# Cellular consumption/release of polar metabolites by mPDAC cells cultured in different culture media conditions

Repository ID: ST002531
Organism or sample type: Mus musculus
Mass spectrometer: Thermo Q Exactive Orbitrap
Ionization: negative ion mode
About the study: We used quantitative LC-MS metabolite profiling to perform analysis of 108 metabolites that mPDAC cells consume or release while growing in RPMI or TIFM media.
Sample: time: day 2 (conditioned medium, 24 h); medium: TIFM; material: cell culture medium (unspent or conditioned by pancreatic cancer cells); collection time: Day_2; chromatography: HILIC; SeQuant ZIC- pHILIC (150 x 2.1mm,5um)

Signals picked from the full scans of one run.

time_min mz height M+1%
5.77 191.021 9.8e4 -
5.77 209.117 6.3e4 -
5.77 210.933 3.8e4 -
5.77 198.026 3.6e4 -
5.77 464.182 2.1e4 -
5.79 343.075 1.8e5 26
5.79 232.927 1.3e5 -
5.79 154.949 8.7e4 -
5.79 91.041 7.4e4 -
5.79 147.069 5.6e4 -
5.79 278.092 2.7e4 -
5.79 181.030 2.3e4 -
5.81 131.038 1.1e5 -
5.81 332.014 8.0e4 -
5.81 351.863 2.3e4 -
5.83 76.971 1.4e5 -
5.83 126.021 1.3e5 10
5.83 158.047 5.7e4 -
5.83 106.051 4.3e4 -
5.83 93.048 2.4e4 -
5.85 135.037 6.9e4 -
5.85 234.958 5.6e4 -
5.85 284.112 4.2e4 -
5.85 553.727 2.4e4 -
5.85 135.041 2.1e4 -
5.87 315.036 1.2e5 11
5.87 135.026 7.0e4 -
5.87 171.034 4.5e4 34
5.87 207.006 2.9e4 -
5.89 308.999 1.7e5 -
5.89 219.015 6.3e4 -
5.89 188.094 4.7e4 -
5.89 298.071 3.2e4 -
5.89 133.015 2.3e4 -
5.89 227.131 2.1e4 -
5.91 136.029 1.5e5 -
5.91 416.945 3.7e4 -
5.91 380.909 2.8e4 -
5.91 170.084 2.2e4 -
5.91 240.145 2.1e4 -
5.93 271.072 1.5e5 -
5.93 337.018 6.1e4 -
5.93 250.953 3.1e4 -
5.93 412.973 2.6e4 -
5.93 373.166 2.4e4 -
5.93 451.075 2.4e4 -
5.93 473.058 2.3e4 -
5.93 228.688 2.1e4 -
5.93 226.085 2.1e4 -
5.95 197.007 9.7e4 -
5.95 135.027 8.6e4 -
5.95 135.017 3.4e4 -
5.95 164.037 2.7e4 -
5.95 309.999 2.1e4 -
5.95 137.988 2.0e4 -
5.97 135.039 3.5e4 -
5.97 310.996 2.1e4 -
5.97 94.986 2.0e4 -
5.99 140.073 2.4e4 -
5.99 233.926 2.0e4 -
6.01 336.901 9.8e4 -
6.01 166.083 5.5e4 -
6.01 92.031 4.8e4 -
6.01 159.481 4.7e4 -
6.01 277.966 3.8e4 -
6.01 135.025 3.2e4 -
6.01 149.065 2.8e4 -
6.01 523.383 2.3e4 -
6.03 156.965 1.1e5 -
6.03 205.073 4.2e4 -
6.03 426.933 2.8e4 -
6.03 262.980 2.4e4 -
6.05 369.976 9.6e4 -
6.05 85.030 5.3e4 -
6.05 90.031 3.2e4 -
6.05 368.980 2.5e4 -
6.07 130.083 8.3e4 -
6.07 160.063 5.9e4 -
6.07 368.963 4.3e4 -
6.07 395.750 2.9e4 -
6.09 273.988 1.6e5 -
6.09 269.981 1.5e5 -
6.09 365.970 1.1e5 -
6.09 289.988 9.1e4 -
6.09 96.986 6.6e4 -
6.09 445.944 5.8e4 -
6.09 262.992 5.7e4 -
6.09 226.077 5.4e4 -
6.09 334.953 5.3e4 -
6.09 384.520 3.1e4 -
6.11 304.055 2.5e5 -
6.11 291.999 1.8e5 -
6.11 348.956 1.4e5 -
6.11 290.985 8.4e4 -
6.11 334.947 5.7e4 -
6.11 291.002 5.5e4 -
6.11 469.735 4.9e4 -
6.11 447.954 4.7e4 -
6.11 347.960 4.6e4 -
6.11 335.905 4.6e4 -
